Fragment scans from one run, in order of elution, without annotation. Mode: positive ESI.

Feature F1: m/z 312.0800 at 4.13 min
59.9932 143
79.0582 42
88.0247 999
91.0572 687
92.0602 33
107.0526 130
116.0567 524
117.0627 43
211.8775 56
228.8926 32

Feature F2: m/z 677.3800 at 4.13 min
382.1371 69
435.1456 110
453.0460 116
454.0419 157
478.0634 81
478.1091 59
480.0710 78
496.0511 62
496.0880 58
497.0704 57
498.0603 69
499.0605 123
514.0831 314
515.3273 502
516.0640 165
516.3289 188
584.3616 68
677.3854 999

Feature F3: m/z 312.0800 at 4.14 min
59.9936 98
77.0415 35
79.0556 119
88.0251 999
91.0576 564
92.0618 39
93.0749 30
107.0509 64
116.0571 475
117.0538 35
135.0493 48
210.8780 49

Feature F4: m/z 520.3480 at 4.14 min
86.0983 209
104.1119 999
105.0678 90
119.0779 79
125.0043 459
136.0733 79
137.0127 69
137.0670 181
137.0762 503
166.0687 133
184.0777 990
198.0598 66
248.1053 191
278.1004 66
293.1027 78
308.1160 145
407.2597 62
520.3503 896

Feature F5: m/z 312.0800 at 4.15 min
77.0416 71
79.0571 64
88.0245 999
91.0583 442
92.0620 34
107.0517 56
116.0567 481
210.8877 33

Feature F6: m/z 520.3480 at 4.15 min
86.1010 347
104.1117 408
104.1405 63
105.1146 112
114.0926 232
123.1157 180
125.0065 372
137.0736 775
143.0922 164
166.0657 118
184.0757 999
249.0951 338
308.1164 60
309.1256 128
325.9921 71
407.2666 158
425.8125 63
520.3405 195

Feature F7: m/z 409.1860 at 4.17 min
103.9575 41
130.0732 36
151.9630 999
153.9608 318
171.9729 48
194.0116 741
195.0132 47
196.0095 277
212.0207 93
214.0193 104
236.0595 430
237.0428 51
237.0626 41
238.0553 142
254.0685 169
256.0641 42

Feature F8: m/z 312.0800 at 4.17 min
59.9947 89
77.0455 77
79.0588 172
88.0245 999
89.0252 32
90.9484 30
91.0579 664
107.0543 77
108.0496 39
116.0567 677
119.9677 58
122.0971 33
209.8751 34
211.8803 69
228.8864 31
230.8849 36

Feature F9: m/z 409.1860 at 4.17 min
103.9600 56
151.9634 999
153.9620 345
169.9763 52
194.0109 776
195.0102 42
196.0091 307
212.0215 127
214.0215 67
236.0588 516
237.0645 37
238.0553 223
254.0691 88
256.0648 46

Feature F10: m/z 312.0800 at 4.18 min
59.9903 75
74.0621 32
77.0432 66
79.0581 113
88.0253 999
90.0209 81
91.0571 787
92.0597 48
107.0505 31
116.0564 437
119.0547 30
135.0483 36
209.8798 54
210.8751 42
211.8839 51
229.8751 92
255.1039 35

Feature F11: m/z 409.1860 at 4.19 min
151.9630 999
152.9609 42
153.9609 379
169.9728 37
194.0102 829
195.0108 52
196.0087 301
212.0202 96
214.0199 58
236.0575 532
237.0610 49
238.0556 203
254.0679 112
256.0672 37

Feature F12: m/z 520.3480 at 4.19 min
84.0780 93
86.1021 82
93.0719 112
98.9871 82
104.1097 225
114.0864 201
114.0965 333
124.0399 119
137.0713 638
138.0752 94
166.0664 167
184.0797 856
206.0289 81
290.1160 117
309.1299 91
378.2618 102
406.2610 175
520.3436 999

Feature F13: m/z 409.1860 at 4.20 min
151.9631 999
152.9646 36
153.9614 331
169.9723 31
194.0110 770
195.0128 36
196.0087 278
212.0217 112
236.0589 511
238.0563 228
254.0692 121
256.0654 30

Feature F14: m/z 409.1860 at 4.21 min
151.9630 999
153.9618 376
169.9752 40
194.0103 821
195.0122 50
196.0085 352
197.0115 31
212.0208 160
214.0172 52
236.0580 552
237.0623 41
238.0553 222
254.0705 111
256.0663 52

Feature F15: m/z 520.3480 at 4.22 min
104.1089 358
105.1085 97
114.0939 230
125.0015 147
137.0723 580
170.1091 97
178.2319 74
184.0782 342
199.1077 223
227.1359 104
290.1288 138
294.2333 152
302.2186 88
364.0885 88
406.2733 109
428.2332 86
490.4010 84
520.3480 999

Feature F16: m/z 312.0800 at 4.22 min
59.9965 52
77.0427 121
79.0572 131
88.0250 999
91.0575 620
98.0128 36
107.0514 40
116.0569 374
117.0561 38
119.0499 76
140.0261 44
150.0427 60
209.8789 33
210.8818 52
211.8845 48
227.8854 39
229.8868 80
247.8993 52

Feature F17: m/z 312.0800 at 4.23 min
59.9937 55
77.0360 38
79.0564 69
88.0235 999
91.0576 326
107.0437 38
116.0568 484
118.0459 68
209.8775 57
210.8835 92
211.8787 62

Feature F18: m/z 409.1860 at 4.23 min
86.1013 54
89.9373 79
121.0645 39
130.0746 45
151.9638 868
152.9652 68
153.9610 327
154.8135 92
169.9735 71
173.1053 70
194.0113 999
196.0100 404
212.0188 250
236.0596 655
238.0559 460
254.0682 156
256.0598 75
409.1921 87

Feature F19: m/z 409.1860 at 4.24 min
91.0632 131
129.0723 139
147.0442 70
151.9646 999
153.9624 799
169.9760 171
182.1019 63
185.0141 67
194.0117 380
194.0943 63
196.0086 339
212.0229 301
236.0588 400
238.0410 65
238.0619 361
254.0661 200
256.0611 114
280.0501 84

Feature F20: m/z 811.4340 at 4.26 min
305.0906 30
363.0974 296
364.0981 32
365.1136 999
366.1233 74
811.4370 651

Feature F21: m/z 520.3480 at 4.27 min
95.0877 26
104.1126 34
125.0760 14
137.0724 280
138.0744 21
152.0377 23
184.0798 64
194.0435 30
266.1246 22
271.3136 14
290.1212 46
291.1143 13
308.1251 125
309.1372 12
341.0114 12
378.2643 34
475.3168 14
520.3458 999

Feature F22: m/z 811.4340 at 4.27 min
305.0908 50
363.0981 364
364.0988 46
365.1110 999
366.1155 101
767.4490 37
811.4349 618

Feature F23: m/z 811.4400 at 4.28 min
305.0905 108
363.0963 448
364.1012 54
365.1141 999
366.1157 141
811.4367 560

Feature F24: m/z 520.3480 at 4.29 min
124.9959 20
137.0723 414
138.0776 26
152.0349 17
166.0711 14
184.0794 28
194.0473 44
248.1038 28
266.1202 36
290.1162 18
308.1291 115
378.2723 29
390.0733 22
406.2651 46
520.3467 999

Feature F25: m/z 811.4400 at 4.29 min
134.0372 48
143.0898 67
215.1251 41
227.1430 58
239.1775 40
305.0914 136
328.7137 37
339.2871 38
363.0982 504
364.1038 40
365.1119 999
365.2716 40
366.1162 152
386.1373 38
482.2143 36
731.4088 33
767.4479 74
811.4395 733

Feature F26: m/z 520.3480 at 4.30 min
104.1041 25
137.0719 340
138.0781 18
184.0790 28
194.0495 26
230.0990 12
248.1098 25
266.1118 16
290.1157 35
308.1288 133
323.1792 15
378.2689 39
406.2596 82
407.2725 13
430.3205 24
461.2909 30
502.3319 15
520.3445 999

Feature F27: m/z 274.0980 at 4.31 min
84.0828 52
96.0846 999
97.0893 65
98.1016 43
110.1026 185
132.9084 46
133.9172 78
140.1458 349
150.9217 35
151.9265 40
151.9643 50
152.9697 33
167.9173 41

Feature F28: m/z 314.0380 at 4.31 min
88.0270 37
91.0577 277
96.0837 999
97.0868 71
98.0969 58
110.1007 87
116.0569 41
138.1347 48
138.1503 76
139.1395 604
140.1469 512
141.1542 55
172.1211 90
210.9372 49

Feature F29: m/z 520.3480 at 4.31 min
104.1095 31
125.0045 44
136.0657 33
137.0737 299
137.1550 20
138.0757 21
184.0789 127
185.1338 20
194.0529 25
196.1076 21
264.0704 20
290.1170 51
308.1284 162
378.2718 31
379.2590 19
407.2701 34
423.2814 32
520.3451 999

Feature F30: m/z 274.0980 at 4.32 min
80.0547 58
91.0593 49
96.0846 999
97.0896 106
98.1010 48
107.0760 64
110.0997 72
132.9064 157
133.9171 112
139.1387 123
140.1471 172
149.0088 35
149.9096 79
151.9208 37
151.9615 33
167.9207 69
172.1176 106
235.0480 43

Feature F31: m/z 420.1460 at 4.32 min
91.0569 936
93.9942 272
116.0624 209
120.0791 999
127.0590 194
133.0614 685
138.9270 398
145.0659 382
150.0507 220
154.9941 241
156.0858 246
157.0031 173
173.9099 183
279.0106 460
284.1142 167
319.0423 183
332.2357 282
333.1424 173

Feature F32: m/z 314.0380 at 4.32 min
91.0565 594
92.0626 33
96.0836 999
97.0878 61
98.0976 45
110.0974 42
111.1048 37
138.1304 66
139.1399 297
140.1468 351
141.1517 48
172.1213 131
231.0683 33

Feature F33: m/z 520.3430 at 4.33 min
116.0577 29
135.0859 28
137.0721 384
173.0699 28
184.0649 29
184.0792 48
248.1129 48
266.1108 51
266.1385 50
280.1752 41
290.1177 60
308.1244 143
309.1371 48
370.2296 28
402.0138 33
406.2650 177
502.3493 47
520.3484 999

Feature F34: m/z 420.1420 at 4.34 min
62.9333 53
74.0992 64
91.0573 999
92.0630 162
105.0734 91
133.0425 47
138.9343 137
147.1241 54
149.0593 54
154.9945 67
168.0966 59
188.0752 66
211.9503 90
212.9718 44
219.1222 44
230.9972 111
272.1404 46
379.1000 59

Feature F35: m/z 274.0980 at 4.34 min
79.0588 62
82.0686 59
91.0573 56
93.0731 92
96.0823 999
97.0878 267
107.0562 67
110.1007 69
131.9210 127
132.9070 160
133.9139 400
139.1404 66
140.1534 195
149.9096 170
150.9196 125
167.9209 87
172.1222 60
194.0069 117

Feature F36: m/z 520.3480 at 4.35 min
124.0747 17
137.0719 395
147.0473 24
152.0287 21
184.0769 35
194.0458 24
197.0663 15
248.1084 40
271.2109 28
290.1122 94
308.1302 77
343.2307 37
378.2682 134
406.2654 27
407.2823 15
423.2153 17
423.2822 15
520.3444 999

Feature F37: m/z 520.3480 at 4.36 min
86.1019 22
104.1104 15
137.0726 446
147.0591 41
149.0342 28
169.0680 25
194.0448 36
250.0274 14
290.1218 41
291.1307 15
308.1308 81
309.1414 15
378.2679 59
406.2483 15
406.2673 29
407.2696 17
520.3465 999

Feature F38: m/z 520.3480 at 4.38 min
104.1110 34
137.0725 485
138.0738 70
156.0831 39
159.0676 23
184.0795 60
248.1034 40
249.0946 33
266.1242 21
290.1201 26
301.9845 24
308.1306 155
308.8796 22
378.2649 140
406.2656 56
407.2750 49
502.3429 27
520.3472 999

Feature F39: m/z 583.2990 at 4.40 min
241.0909 83
289.1831 281
290.1868 46
389.2156 45
435.2609 53
479.2869 999
480.2879 335

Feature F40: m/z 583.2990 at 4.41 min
289.1850 350
290.1908 71
389.2125 56
391.2366 46
435.2586 32
479.2863 999
480.2889 276
481.2949 32

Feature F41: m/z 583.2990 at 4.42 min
213.0886 41
241.0914 40
289.1824 307
290.1854 65
389.2178 70
391.2359 32
479.2866 999
480.2893 190

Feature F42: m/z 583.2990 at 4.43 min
91.0594 32
241.0875 48
289.1830 480
391.2367 37
479.2861 999
480.2871 210
481.2953 54

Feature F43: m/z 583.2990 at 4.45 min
105.0759 44
119.0498 36
121.0615 48
136.0688 35
155.0923 53
183.1263 54
201.1252 32
241.0912 90
289.1844 334
290.1888 47
302.0444 36
363.1888 52
396.1362 36
479.2846 999
480.2917 248

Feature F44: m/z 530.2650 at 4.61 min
116.0531 567
190.1417 248
196.0405 242
197.0547 999
197.1612 201
203.8874 284
207.0385 296
220.1850 219
241.1105 201
286.0926 290
289.0692 254
289.1157 615
296.0735 331
298.0963 525
332.0870 420
365.2170 290
394.2184 248
433.0861 260

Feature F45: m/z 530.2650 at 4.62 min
93.0718 578
182.0939 470
187.0716 409
197.0505 963
207.0308 566
208.0401 686
220.0511 445
225.0474 795
282.2914 457
286.0789 421
288.1039 879
332.1029 999
359.7991 470
360.0833 819
362.1128 397
448.4253 734
474.8138 855
507.3382 518

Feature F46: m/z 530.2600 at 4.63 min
128.1119 371
136.0698 628
144.0429 500
156.1124 397
212.0357 704
226.0988 423
256.1448 771
257.1437 371
279.1090 500
294.1054 653
298.1017 628
311.1201 371
313.0591 371
332.0999 999
341.0921 423
358.1334 563
386.2576 371
495.2222 410

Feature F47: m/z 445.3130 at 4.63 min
81.0752 78
84.0436 116
91.0568 118
93.0772 91
105.0711 94
107.0901 70
117.0797 60
128.0654 55
135.1779 76
136.0712 67
148.1217 58
156.0876 115
168.1463 63
170.1001 183
183.1191 111
216.0759 75
374.1599 91
445.3190 999

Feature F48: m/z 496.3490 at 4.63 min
86.0995 362
98.9884 64
104.1100 499
105.1165 60
107.1164 33
125.0048 276
166.0640 61
184.0778 999
236.1527 62

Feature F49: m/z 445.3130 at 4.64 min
81.0737 48
119.0892 115
126.0415 120
131.0635 61
141.1194 53
142.0791 51
147.0238 51
182.1028 206
195.1179 65
228.2112 100
242.1246 49
267.2207 51
289.2067 43
330.8237 58
332.3163 57
350.0081 79
382.1782 62
445.3192 999

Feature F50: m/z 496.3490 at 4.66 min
86.0891 49
86.1012 242
104.1103 531
109.1044 60
125.0040 212
140.1101 38
166.0670 134
184.0784 999
185.0863 82
236.1530 80
252.2811 35
284.2679 30

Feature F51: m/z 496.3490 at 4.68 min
71.0742 35
86.0987 485
104.1116 579
105.1146 45
120.0902 35
125.0031 340
144.1060 52
163.0182 32
184.0798 999
236.1528 505
237.1525 31
427.1448 37
480.3920 120

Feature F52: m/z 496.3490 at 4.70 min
86.1002 227
98.9886 33
104.1108 176
109.1070 50
125.0058 158
144.1010 33
144.1126 34
166.0678 73
184.0780 762
236.1551 999
237.1572 41
307.9771 40
393.3029 31

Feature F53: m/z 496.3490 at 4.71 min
79.0581 32
86.0992 166
104.1099 221
125.0061 104
144.1034 62
184.0786 534
236.1552 999
237.1582 116
480.3770 61

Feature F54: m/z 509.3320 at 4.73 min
91.0618 63
98.0692 42
168.1036 46
194.0445 56
212.0595 68
240.1212 42
255.1733 43
267.0925 54
329.0896 51
356.1401 46
379.1267 56
396.2444 999
397.2418 102
408.8012 60
409.2515 46
409.2849 70
456.8356 70
509.3248 105

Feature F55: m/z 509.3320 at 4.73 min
102.0505 71
108.0952 66
110.1021 52
170.0484 115
174.0583 87
237.1135 174
265.0801 96
319.1982 71
358.1610 52
369.1318 51
378.2287 69
396.2410 999
397.2402 197
405.2176 103
410.7558 139
437.0851 82
465.8672 281
509.3344 114

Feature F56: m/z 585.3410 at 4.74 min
121.0678 993
128.0657 999
129.0711 376
131.0901 301
132.0830 369
143.0886 987
144.0922 472
159.0866 711
164.1127 360
204.1000 652
209.1005 669
222.1088 424
236.1286 298
251.1493 488
376.2330 470
422.2434 376
493.2674 482
585.3445 655

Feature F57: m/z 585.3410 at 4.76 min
121.0689 802
128.0652 885
129.0723 328
131.0892 258
143.0885 687
159.0852 999
195.0814 197
204.1047 546
205.1065 229
209.1040 540
210.1064 277
221.1005 324
236.1268 253
251.1475 226
284.1680 361
376.2328 407
493.2744 561
585.3431 631

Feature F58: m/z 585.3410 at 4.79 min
121.0692 887
128.0654 999
129.0719 317
143.0904 468
144.0963 282
145.0705 230
159.0840 464
160.1190 211
204.1034 384
209.1033 288
222.1093 259
236.1293 223
251.1464 492
284.1677 328
376.0595 230
376.2274 247
493.2811 259
585.3400 528

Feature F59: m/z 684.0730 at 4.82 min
454.0186 83
478.0190 58
480.0010 999
481.0090 179
481.9999 414
482.9973 46
522.0129 139
524.0078 35

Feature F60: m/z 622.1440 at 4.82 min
376.0676 999
377.0691 158
378.0674 142
394.0850 64
418.0776 274
419.0871 68
420.0810 34

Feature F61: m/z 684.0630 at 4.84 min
454.0197 172
456.0140 102
478.0202 70
480.0016 999
481.0179 70
481.9993 589
483.0106 40
522.0178 176
523.0114 66
524.0101 78

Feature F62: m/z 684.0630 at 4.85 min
213.0538 53
354.0069 71
376.0547 47
454.0186 101
455.0152 46
466.0238 50
478.0215 88
480.0017 999
480.9869 103
481.0042 101
481.0266 117
481.9938 637
483.0173 87
521.9980 244
522.0306 108
524.0058 148
548.3118 54
675.3749 118

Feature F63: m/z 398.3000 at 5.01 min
81.0741 472
84.0461 867
91.0574 999
102.0622 746
108.0857 340
119.0822 285
126.0986 450
136.0695 362
140.1487 384
178.0852 285
180.0883 648
187.0649 977
190.0689 329
196.1068 318
199.0833 285
259.0683 296
270.2468 329
296.3022 296

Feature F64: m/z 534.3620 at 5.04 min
137.0722 309
147.0622 27
211.0721 16
231.1192 23
241.1082 17
248.1006 12
249.0899 13
290.1217 60
307.1496 30
308.1308 96
309.1296 20
392.2914 36
420.2828 88
421.2925 15
474.8062 35
475.8301 16
486.2621 11
534.3575 999

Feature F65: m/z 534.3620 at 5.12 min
128.0312 83
137.0722 756
179.0645 53
197.1393 44
248.0986 98
290.1155 59
293.1781 74
298.1118 55
306.1486 66
308.1294 247
309.1435 74
329.0824 52
336.1448 44
392.3045 52
420.2818 195
457.8072 50
516.3446 141
534.3591 999

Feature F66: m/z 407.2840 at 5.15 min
72.0484 54
116.0564 936
123.0668 161
135.0483 126
147.1182 101
160.0550 65
172.1192 999
173.1237 71
174.0315 79
174.1260 58
175.1482 75
211.1663 81
238.0523 206
264.9319 65
268.0357 73
276.9019 55
286.1582 55
293.1977 94

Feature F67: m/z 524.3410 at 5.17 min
86.1010 115
97.1059 35
105.1201 33
114.0939 999
115.0990 115
125.0008 37
179.1431 32
184.0713 82
259.0561 43
313.2742 161
326.8168 33
340.0007 71
406.1259 71
412.2693 35
467.1626 42

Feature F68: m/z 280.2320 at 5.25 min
67.0567 391
68.0607 181
69.0734 113
77.0424 150
79.0582 482
80.0649 100
81.0741 999
82.0787 180
91.0582 213
92.0625 86
93.0727 537
95.0896 950
107.0898 112
109.0979 94
109.1089 260
117.0757 118
121.1083 102
131.0901 205

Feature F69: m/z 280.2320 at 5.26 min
65.0437 103
67.0575 470
77.0440 77
79.0581 427
81.0730 999
91.0590 307
93.0735 374
95.0891 783
96.0941 84
105.0749 199
107.0895 191
109.1069 237
119.0868 80
121.1068 90
131.0837 133
134.9003 144
149.1367 82
156.9577 69

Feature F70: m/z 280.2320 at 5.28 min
65.0413 84
67.0585 343
67.0662 113
77.0417 129
79.0581 540
81.0726 675
81.0798 195
92.0603 194
93.0709 127
95.0898 999
96.0941 165
105.0754 151
107.0880 212
109.1049 142
121.1125 124
131.0992 95
134.8981 86
136.1792 86

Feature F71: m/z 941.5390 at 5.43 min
419.2312 7
435.2257 6
507.2924 6
595.3401 12
611.3327 5
941.5398 999

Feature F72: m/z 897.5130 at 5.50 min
199.0990 8
214.1221 7
243.1248 6
271.1560 6
287.1497 9
375.2095 5
463.2573 9
479.2550 8
551.3130 7
567.3050 8
897.5112 999

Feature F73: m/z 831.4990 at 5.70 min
89.0629 208
103.0557 40
105.0734 999
106.0775 85
121.0694 74
131.0908 40
133.0898 154
147.0839 119
149.0972 43
225.1333 231
226.1345 59

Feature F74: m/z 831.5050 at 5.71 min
87.0486 56
89.0623 206
103.0587 69
105.0739 999
106.0772 43
121.0684 69
131.0888 49
133.0906 118
147.0862 67
225.1312 262
226.1332 49

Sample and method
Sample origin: Bacillus velezensis and Gaeumannomyces graminis
Acquired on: Xevo G2 Q-Tof
Preparation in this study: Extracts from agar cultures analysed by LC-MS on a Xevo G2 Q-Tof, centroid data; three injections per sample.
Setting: interaction zone
Treatment: co-culture with G. graminis
Study: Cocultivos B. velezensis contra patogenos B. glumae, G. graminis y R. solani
